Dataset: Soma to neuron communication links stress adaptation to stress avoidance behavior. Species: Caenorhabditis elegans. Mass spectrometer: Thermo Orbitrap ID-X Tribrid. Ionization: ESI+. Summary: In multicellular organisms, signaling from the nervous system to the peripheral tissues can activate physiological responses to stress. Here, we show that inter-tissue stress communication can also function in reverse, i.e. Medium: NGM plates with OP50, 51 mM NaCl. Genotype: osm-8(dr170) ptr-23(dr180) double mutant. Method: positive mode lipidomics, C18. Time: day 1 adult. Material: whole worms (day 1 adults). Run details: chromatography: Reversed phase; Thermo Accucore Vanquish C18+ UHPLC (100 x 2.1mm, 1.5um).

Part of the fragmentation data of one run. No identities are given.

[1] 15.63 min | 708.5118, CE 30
495.2657	100
551.3293	96
607.3890	78
663.4535	30
439.2056	13
127.1564	6
382.3546	6
552.3422	6
251.9131	5
611.9846	5

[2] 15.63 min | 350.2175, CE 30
92.7478	100
52.4865	96
149.4501	93
73.0246	82
53.8958	81
75.4427	81
74.4576	77

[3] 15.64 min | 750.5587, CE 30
88.1120	100
707.4974	10
164.0092	8
590.5767	7
120.9661	7
608.5833	5
151.0735	4
264.1245	4
310.1348	3
259.8278	3

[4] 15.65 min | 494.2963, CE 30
59.0603	100
87.6423	83
268.3927	76
97.5162	72
101.2723	72
110.8402	71
80.6638	67
90.6873	67
122.0055	64

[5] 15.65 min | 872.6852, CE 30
184.0733	100
712.5435	8
554.7651	7
487.7451	6

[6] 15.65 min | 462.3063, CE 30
88.1121	100
243.8455	39
203.8947	37
102.1276	35
59.0604	34
169.0688	33
157.8202	30

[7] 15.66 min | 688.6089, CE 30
133.0862	100
89.0597	76
111.1169	61
97.1009	52
212.8434	32
214.9360	31
167.0422	28

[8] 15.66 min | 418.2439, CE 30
88.1120	100
59.0603	53
102.1278	36
268.7711	28

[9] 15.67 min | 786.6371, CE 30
184.0733	100
645.5753	9
185.0767	4
480.3519	3
353.3383	3
166.8389	3
149.0568	2

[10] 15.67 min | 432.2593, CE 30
88.1120	100
59.0602	25
355.2849	22
209.1532	18

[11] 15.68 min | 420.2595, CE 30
59.0603	100
88.1121	80
339.7743	46
129.9602	44
417.7908	44

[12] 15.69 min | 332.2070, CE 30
103.1042	100
88.1117	98
323.8941	87
184.1477	78
173.1859	78
203.9034	77

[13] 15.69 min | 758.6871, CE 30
184.0733	100
617.5519	35
618.5528	5
81.0697	4
95.0853	4
83.0854	3
86.0962	3
121.1014	3
109.1009	3
111.1170	3

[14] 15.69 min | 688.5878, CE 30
89.0597	100
133.0860	74
323.3193	42
217.8081	41
153.1642	38
236.2996	38

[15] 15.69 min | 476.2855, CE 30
88.1121	100
59.0603	59
102.1278	54
74.0966	49
351.9113	45
340.9391	38
78.9433	37
155.9571	36
461.5573	35

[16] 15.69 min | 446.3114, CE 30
88.1119	100
102.1278	28
84.7347	26
317.0367	23
72.7592	23

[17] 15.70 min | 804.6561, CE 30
184.0730	100
624.5946	25
605.5812	13
133.0865	13
268.2645	11
606.5873	10
102.0550	10
398.0076	8

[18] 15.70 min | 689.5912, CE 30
133.0864	100
299.2587	71
676.8414	61
654.8548	54
337.6920	53
191.1129	53

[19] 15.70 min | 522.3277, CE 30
88.1121	100
101.0596	42
78.0629	42
293.9505	38
279.2287	38
371.2508	38
123.0802	37
138.8951	34

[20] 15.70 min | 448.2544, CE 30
88.1119	100
59.0603	16
102.1281	12
184.8401	11

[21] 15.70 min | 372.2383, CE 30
88.1122	100
102.1283	33
300.2581	30
248.3002	27

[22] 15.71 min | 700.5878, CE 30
523.5539	100
105.7997	98
442.0563	91
425.0462	89

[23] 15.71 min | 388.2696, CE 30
88.1118	100
166.4813	15
201.1908	15
80.5685	14

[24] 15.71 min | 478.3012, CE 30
88.1120	100
172.0781	5
339.9221	4
103.1201	4

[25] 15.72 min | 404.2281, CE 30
88.1120	100
71.9833	22

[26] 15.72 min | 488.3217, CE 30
88.1121	100
59.0604	43
102.1273	40
161.2037	30
148.9654	28
223.8025	27
155.8069	27
65.9360	26
101.8559	25

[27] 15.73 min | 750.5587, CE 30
88.1120	100
732.6526	3
184.0742	3
734.3276	2

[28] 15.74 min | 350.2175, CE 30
90.7907	100
133.1024	96
65.6730	94
113.4525	87
65.1645	85
75.7710	74
150.3431	74

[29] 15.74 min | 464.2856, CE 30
74.0966	100
88.1120	47
59.0604	42
74.0247	34

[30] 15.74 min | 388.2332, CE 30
88.1120	100
59.8835	19
111.6615	19
123.1980	18
180.9263	17
204.2905	16
292.2206	16

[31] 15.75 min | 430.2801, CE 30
88.1122	100
144.8302	37
53.9232	37
53.9768	36
261.1213	34
147.8689	33

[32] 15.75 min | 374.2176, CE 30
88.1121	100
113.1532	39
53.0402	35
105.9289	32

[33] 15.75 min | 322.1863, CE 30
71.4051	100
64.8104	98
151.5793	82
128.9486	82

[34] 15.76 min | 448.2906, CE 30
88.1119	100
59.0604	32
102.0592	16
50.9817	16

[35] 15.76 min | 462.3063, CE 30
88.1119	100
102.1276	97
99.0444	59
97.0641	56
252.1493	53
155.0208	46

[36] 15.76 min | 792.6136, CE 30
184.0735	100
186.0777	22
185.0763	21
474.7600	14
89.0598	14
547.3836	13
630.1699	13
360.0911	12

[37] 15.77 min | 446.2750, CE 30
88.1118	100
59.0602	35
313.4652	34
152.3341	30
88.6582	28
50.8839	27
336.6070	27
61.5283	26

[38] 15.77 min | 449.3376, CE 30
59.0604	100
88.1119	34
440.3857	23
186.1530	21

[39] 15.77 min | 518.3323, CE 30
55.6093	100
161.1768	93
64.2096	91
146.2870	90
125.5509	81
70.9400	81
83.2919	79
103.7600	78
239.3326	77
61.7881	75

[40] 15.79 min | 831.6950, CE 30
102.1274	100
589.5549	42
184.0740	31
384.2019	11
162.9341	11
476.1432	11
226.7819	10
154.8316	9

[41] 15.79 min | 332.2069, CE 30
114.7033	100
193.1234	92

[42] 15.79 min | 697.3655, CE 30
311.2938	100
316.6641	62
671.6652	60
616.6093	59
498.2477	56
78.1120	55

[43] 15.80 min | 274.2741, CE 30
274.2751	100
239.1292	26
193.1212	20
174.0715	15

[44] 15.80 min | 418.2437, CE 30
88.1123	100
59.0602	63
97.0643	62
160.8597	49

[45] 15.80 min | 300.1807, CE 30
78.3495	100
102.9169	94
84.5312	93
100.8840	85
93.7991	83
196.5601	81

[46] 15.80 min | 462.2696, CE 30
88.1120	100
102.1278	77
101.1097	68
217.8042	67

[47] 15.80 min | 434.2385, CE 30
88.1124	100
401.7628	73
323.8832	69
303.8870	59

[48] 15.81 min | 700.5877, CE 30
184.0742	100
154.5348	89
79.8683	87
95.1320	86
364.5193	82

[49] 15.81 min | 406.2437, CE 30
88.1121	100
305.7701	72
79.0124	64
182.1248	63

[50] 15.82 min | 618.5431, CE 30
618.5433	100
88.1115	10
74.9607	10
85.0099	8

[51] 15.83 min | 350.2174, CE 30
94.2615	100
111.9696	98
139.5202	94
58.7611	93
227.7035	86
141.0779	81

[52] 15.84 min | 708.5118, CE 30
551.3298	100
607.3914	82
495.2670	76
663.4568	29
439.2037	16
250.2557	9
97.0643	7

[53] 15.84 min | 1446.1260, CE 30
589.5555	100
339.2896	51
590.5598	15
378.2760	12
551.5399	11
1251.9906	7
277.9606	7
153.1843	6
837.7449	6
363.2943	6

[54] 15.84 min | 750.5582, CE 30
88.1119	100
609.5659	17
608.5579	12
607.5625	7
269.8588	5
659.0583	4

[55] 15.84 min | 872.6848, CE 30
184.0732	100
814.6386	9
437.8711	3
140.3307	3
339.5774	3

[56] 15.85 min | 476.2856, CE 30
59.0603	100
97.0644	63
88.1119	55
195.8810	48
385.4286	47
107.8832	45

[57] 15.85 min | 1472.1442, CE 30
339.2899	100
363.2883	88
589.5531	81
364.2947	69
661.0746	48
245.7274	46
209.1342	46

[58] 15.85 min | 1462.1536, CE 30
605.5497	100
606.5549	72
339.2905	45
340.2934	15
378.2762	11
184.0735	9
590.5565	5
265.2535	5
325.2730	4
206.1301	4

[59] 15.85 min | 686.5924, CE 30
325.0954	100
257.4355	90
215.2711	81
76.6664	70

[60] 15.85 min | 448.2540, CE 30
88.1120	100
99.0441	37
59.0606	27
67.0704	23
